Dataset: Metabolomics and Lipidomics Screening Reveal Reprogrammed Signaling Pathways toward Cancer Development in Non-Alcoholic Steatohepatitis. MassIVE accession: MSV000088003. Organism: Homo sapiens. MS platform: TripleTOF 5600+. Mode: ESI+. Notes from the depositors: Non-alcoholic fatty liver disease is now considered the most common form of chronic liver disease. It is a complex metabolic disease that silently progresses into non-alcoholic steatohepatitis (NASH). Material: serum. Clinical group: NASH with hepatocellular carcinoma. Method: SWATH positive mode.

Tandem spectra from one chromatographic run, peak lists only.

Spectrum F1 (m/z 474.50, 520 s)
above 20% of base peak: 87.045 89.058 133.086 147.067 177.113 221.083 341.014 342.014 429.091 430.087 435.247 445.122 453.206 457.262 457.765 458.266 459.282 465.777 466.283. 5-20%: 155.071 195.121 243.122 287.149 343.016 443.760 446.120 447.120 452.292 455.247 460.273 461.232 461.305 462.149 464.262 467.290 472.285.

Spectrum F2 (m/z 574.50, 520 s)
above 20% of base peak: 547.335 560.335 564.362 565.365 572.363 572.867. 5-20%: 89.061 133.086 177.110 415.279 543.310 548.334 555.286 556.357 558.383 559.299 561.341 562.345 562.685 563.366 565.230 566.360 567.028 567.248 567.355 569.266 569.317 570.350 571.357.

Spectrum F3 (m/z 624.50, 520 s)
above 20% of base peak: 591.363 592.364 608.387 609.393 613.343. 5-20%: 89.061 133.087 177.113 355.069 587.331 593.362 604.361 605.348 610.188 610.390 611.191 614.341 622.375. below 5%: 606.365 609.317 612.191 615.355.

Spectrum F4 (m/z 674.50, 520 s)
above 20% of base peak: 133.087 635.387 636.391 652.412 653.416 654.420 657.369 669.314. 5-20%: 89.060 177.113 637.393 650.398 655.418 658.376 659.377 666.392 670.322 671.314. below 5%: 221.141 655.284 655.753.

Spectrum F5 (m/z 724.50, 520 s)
above 20% of base peak: 713.336 714.339 719.408. 5-20%: 133.086 710.432 715.335 716.333 720.414 721.412. below 5%: 177.111 714.440.

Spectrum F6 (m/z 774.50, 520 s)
above 20% of base peak: 757.362 758.367 759.367. 5-20%: 760.364 767.138. below 5%: 761.470 766.805 767.473.

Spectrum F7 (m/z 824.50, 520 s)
above 20% of base peak: 793.496 794.500 795.003 798.155 798.494 798.834 799.172 799.502 800.496 801.393 802.400 802.475 803.395 803.497 803.833 804.165 804.497 804.828 805.481 806.495 807.497 808.004 808.498 808.837 809.171 809.492 811.155 811.493 811.826 812.486 813.483 814.489 816.488 817.484 822.507 824.497.

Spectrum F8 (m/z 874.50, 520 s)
above 20% of base peak: 840.518 840.855 841.182 841.522 845.516 845.851 849.526 850.029 850.526 851.045 851.496 853.500 854.507 856.519 857.535 858.517 860.178 860.514 861.500 863.026 863.198 863.522 864.029 864.415 864.529 865.025 866.521 868.232 868.510 869.193 869.498 870.515 871.526 872.204 872.540 872.876.

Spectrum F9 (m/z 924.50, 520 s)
above 20% of base peak: 899.064 900.548 900.874 901.518 904.515 905.532 906.066 906.552 907.472 908.444 908.536 909.218 909.555 909.888 910.234 910.560 912.526 913.542 914.228 914.555 914.897 915.229 915.562 915.901 916.224 918.551 919.058 919.558 919.886 920.071 920.221 920.554 921.428 921.540 922.552 922.894.

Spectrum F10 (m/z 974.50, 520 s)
above 20% of base peak: 951.480 951.913 952.251 952.493 952.577 953.481 957.560 958.543 959.554. 5-20%: 946.584 946.916 947.921 950.556 951.246 952.912 953.252 953.578 953.903 954.087 954.581 954.889 956.558 957.254 959.236 960.090 960.248 960.583 961.099 961.603 963.562 965.580 966.568 967.578 969.563 970.548 972.570.

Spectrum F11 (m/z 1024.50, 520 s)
above 20% of base peak: 993.584 996.604 999.267 1001.581 1001.907 1002.595 1003.055 1005.586 1006.086 1006.602 1007.094 1007.566 1008.087 1008.257 1008.607 1008.924 1009.279 1009.601 1009.904 1010.214 1010.541 1012.559 1014.081 1014.582 1015.405 1016.458 1016.611 1016.937 1017.114 1017.624 1018.605 1019.264 1019.601 1020.611 1022.576.

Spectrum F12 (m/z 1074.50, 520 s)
above 20% of base peak: 1050.468 1051.464 1053.575 1054.628 1055.608 1056.205 1056.626 1057.611 1058.404 1059.384 1060.402 1060.630 1061.113 1061.621 1062.132 1062.625 1063.113 1068.623 1069.620 1070.623 1071.292 1071.577. 5-20%: 1034.316 1046.148 1050.595 1052.477 1053.023 1054.130 1055.098 1060.108 1061.412 1063.320 1063.578 1065.642 1069.135 1072.458.

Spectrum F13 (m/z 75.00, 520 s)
above 20% of base peak: 59.052. 5-20%: 53.003 55.055 58.069 60.082 61.033 69.045 70.064.

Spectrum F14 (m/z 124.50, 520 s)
above 20% of base peak: 58.065 59.072 118.086. 5-20%: 55.054 59.050 65.037 70.064 72.081 73.064 77.037 79.052 84.045 91.052 103.052 108.081 117.073 119.087 121.028. below 5%: 56.050 57.067 80.049 84.078 84.957 104.105 107.085 120.080 122.095.

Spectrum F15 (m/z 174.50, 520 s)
above 20% of base peak: 67.054 79.053 88.020 120.081 130.031 133.060 134.059 135.043 149.021 157.093 161.100 162.054 162.111 163.037 163.115 169.035. 5-20%: 70.064 77.037 81.069 91.051 93.064 103.037 105.068 106.064 107.047 109.099 117.062 121.100 127.075 129.067 131.084 135.103 144.068 155.105 170.095 171.108.

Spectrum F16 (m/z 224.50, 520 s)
above 20% of base peak: 91.055 93.070 120.081 146.062 149.022 150.027 158.026 159.065 160.086 165.052 166.086 188.070 205.160 207.167 214.095 217.105 220.178 222.116. 5-20%: 115.052 117.067 118.065 121.092 123.075 129.070 133.100 136.074 145.102 171.086 173.081 177.056 177.131 199.171 206.161 209.116 211.143 212.133.

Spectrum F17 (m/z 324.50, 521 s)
above 20% of base peak: 89.060 120.081 133.086 177.113 221.139 313.157 318.198 318.698. 5-20%: 73.028 87.045 102.067 112.896 121.084 124.082 134.091 155.099 164.071 166.087 175.095 197.932 199.126 265.170 286.116 296.184 297.179 301.140 309.193 314.159 315.145 316.184 317.117 317.165 319.203.

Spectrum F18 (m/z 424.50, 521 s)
above 20% of base peak: 89.059 133.085 149.024 177.111 207.031 296.104 327.204 371.226 399.254 400.268 401.195 405.156 409.177 413.240 414.250 415.259 416.257 418.203 419.213 421.172 421.241. 5-20%: 87.043 185.118 218.125 221.137 239.151 253.143 297.120 316.140 383.220 387.145 395.221 404.160 407.164 412.759.

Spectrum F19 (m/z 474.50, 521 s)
above 20% of base peak: 87.044 89.061 133.086 147.065 155.071 177.111 195.120 199.098 221.087 223.080 243.123 283.175 341.017 342.019 343.015 369.119 429.091 430.092 435.252 443.283 445.121 446.116 447.116 451.202 453.207 455.248 457.264 457.770 459.175 459.281 460.278 461.300 461.791 463.250 465.776 466.276.

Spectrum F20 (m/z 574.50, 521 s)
above 20% of base peak: 133.085 543.297 547.329 564.354 565.351 569.304 572.357 572.863. 5-20%: 89.058 177.111 548.334 550.349 551.314 551.805 553.310 555.278 556.346 557.257 558.350 560.328 561.329 562.337 563.038 563.348 563.856 564.838 565.255 566.354 566.693 567.018 567.348 568.343 570.324 571.256 571.354.

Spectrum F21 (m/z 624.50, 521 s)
above 20% of base peak: 591.356 608.381 609.387 613.342. 5-20%: 89.059 133.085 177.111 355.073 587.327 592.361 593.355 604.355 605.353 610.175 610.386 611.178 614.340 622.355. below 5%: 612.178 615.350.

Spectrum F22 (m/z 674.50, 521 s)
above 20% of base peak: 133.086 635.386 636.391 652.410 653.415 654.417 657.368 669.308. 5-20%: 89.059 177.112 637.390 650.391 655.413 658.374 659.384 666.388 670.314 671.312. below 5%: 221.140 655.286 656.408 658.902.

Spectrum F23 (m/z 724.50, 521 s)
above 20% of base peak: 713.336 714.340 719.407 720.416. 5-20%: 133.087 710.440 714.437 715.337 716.333 721.410. below 5%: 177.115 706.403.

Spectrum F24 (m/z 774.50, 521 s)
above 20% of base peak: 757.359 758.364. 5-20%: 759.365 760.359.

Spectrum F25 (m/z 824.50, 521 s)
above 20% of base peak: 794.497 794.995 798.489 798.821 799.494 800.481 801.386 801.478 802.400 803.161 803.491 803.827 804.159 804.492 804.832 805.482 806.481 807.480 807.811 808.490 808.825 808.993 809.162 809.492 811.485 812.481 813.481 814.482 816.486 817.478 818.482 821.502.

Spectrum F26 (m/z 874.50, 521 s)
above 20% of base peak: 840.851 841.184 841.513 845.512 848.509 849.518 850.021 850.519 852.504 852.801 853.508 854.502 855.514 856.508 857.518 859.503 860.513 861.509 862.514 863.179 863.410 863.517 863.850 864.034 864.420 864.530 865.034 865.416 866.505 868.841 869.498 871.520 872.031 872.535 872.873 874.511.

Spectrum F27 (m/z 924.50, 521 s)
above 20% of base peak: 898.542 899.542 900.873 901.521 902.501 903.528 904.519 905.181 905.531 905.837 906.540 907.447 908.216 908.481 909.219 909.545 909.891 910.226 910.551 911.532 913.521 914.539 914.887 915.225 915.551 915.886 916.212 916.524 918.542 918.881 919.557 920.216 920.509 921.450 922.542 922.874.

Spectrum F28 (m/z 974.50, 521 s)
above 20% of base peak: 951.480 951.908 952.246 952.480 952.569 952.921 953.468 956.559 957.556 958.542 959.562 960.552 971.550. 5-20%: 946.568 947.244 950.536 951.240 953.549 954.563 955.564 956.253 957.253 957.895 958.242 959.235 961.582 962.561 963.549 964.228 964.562 964.901 965.518 966.581 967.580 969.572 972.557.

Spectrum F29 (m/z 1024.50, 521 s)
above 20% of base peak: 983.610 984.105 988.605 988.949 989.280 989.604 989.931 990.592 993.602 994.079 1001.570 1002.598 1004.600 1005.586 1006.578 1007.064 1008.589 1008.943 1009.616 1009.886 1010.182 1010.908 1011.554 1012.564 1013.581 1015.068 1015.283 1016.607 1017.135 1017.538 1018.265 1018.612 1019.597 1020.937 1021.277 1021.905.

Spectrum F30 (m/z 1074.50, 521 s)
above 20% of base peak: 1030.619 1050.474 1051.463 1052.473 1053.264 1053.512 1053.960 1054.617 1055.616 1056.337 1056.641 1058.409 1058.675 1059.398 1060.123 1060.410 1061.630 1062.629 1068.628 1069.581 1070.626 1071.628 1072.619. 5-20%: 1050.616 1053.586 1054.135 1055.000 1056.537 1058.959 1059.625 1060.615 1061.427 1061.971 1067.652 1071.139 1072.287.

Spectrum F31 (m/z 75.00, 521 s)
above 20% of base peak: 59.050. 5-20%: 53.002 53.037 54.037 55.055 58.026 60.048 61.037 65.038 67.054 69.045 70.066 72.080. below 5%: 58.065.

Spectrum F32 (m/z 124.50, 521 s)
above 20% of base peak: 58.066 59.073 118.086. 5-20%: 55.054 59.051 61.033 65.039 70.066 72.082 73.065 77.040 84.045 91.055 103.058 107.073 109.010 114.092 116.071 119.090 121.029 122.094. below 5%: 57.070 67.053 79.054 81.071 111.079 120.082.

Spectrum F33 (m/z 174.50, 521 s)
above 20% of base peak: 59.048 67.054 73.063 77.037 79.052 84.958 95.086 103.045 105.066 106.063 115.053 116.064 117.064 120.079 131.081 134.059 135.042 135.103 149.023 150.022 151.113 155.105 157.085 161.095 162.054 162.111 163.040 170.096. 5-20%: 91.052 111.077 136.078 152.142 156.077 158.091 163.122 164.138.

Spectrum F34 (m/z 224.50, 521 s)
above 20% of base peak: 120.081 149.022 159.065 165.055 166.085 205.158 220.184. 5-20%: 77.039 91.055 93.071 103.055 115.054 118.065 119.088 121.029 121.068 129.069 133.101 139.062 141.000 145.108 146.060 147.080 155.109 160.071 162.094 163.088 173.082 177.054 177.126 188.072 203.053 217.106 217.155 219.175 222.116.

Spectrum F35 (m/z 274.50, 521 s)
above 20% of base peak: 149.023 258.103. 5-20%: 150.027 205.084. below 5%: 161.097 259.106.

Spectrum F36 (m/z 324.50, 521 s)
above 20% of base peak: 89.060 120.081 133.086 177.112 313.155 318.198 318.699. 5-20%: 73.029 87.046 121.083 124.080 153.080 155.099 164.071 165.078 166.086 175.097 199.124 221.138 257.131 265.167 267.149 275.144 276.125 295.127 301.144 309.189 314.157 315.137 316.177 319.133 319.203.

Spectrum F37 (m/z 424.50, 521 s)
above 20% of base peak: 87.043 89.059 112.896 133.085 149.026 177.112 185.118 207.036 221.083 243.133 256.091 295.103 397.250 399.261 400.258 403.172 409.181 412.248 413.243 414.230 415.255 418.195 419.191 421.120 421.240 422.241. 5-20%: 175.096 273.131 327.192 371.246 377.175 386.173 402.233 405.198 407.148 411.220.

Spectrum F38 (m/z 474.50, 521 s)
above 20% of base peak: 89.060 133.086 147.067 177.112 341.018 429.090 445.119 446.123 447.123 457.266 457.767 458.272 459.283 461.297 465.780 466.278. 5-20%: 195.124 221.085 239.150 263.148 287.151 295.105 342.021 343.023 369.128 415.251 431.084 435.251 443.768 451.198 453.214 453.295 455.231 460.288 462.151 468.291.

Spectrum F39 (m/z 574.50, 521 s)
above 20% of base peak: 133.086 543.303 547.331 548.331 560.326 564.356 565.358 569.310 571.346 572.361 572.865. 5-20%: 89.059 177.110 327.200 551.197 553.221 553.272 555.261 558.366 561.354 563.351 563.857 565.292 566.240 566.300 566.347 567.019 567.359 567.696 570.361 571.687.

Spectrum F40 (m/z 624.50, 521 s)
above 20% of base peak: 133.085 591.360 608.382 609.381 613.339. 5-20%: 89.058 177.111 355.069 356.065 587.330 592.361 604.357 610.186 610.388 611.183 612.178 614.343 615.341 622.361. below 5%: 221.137 605.353 606.356 618.884.
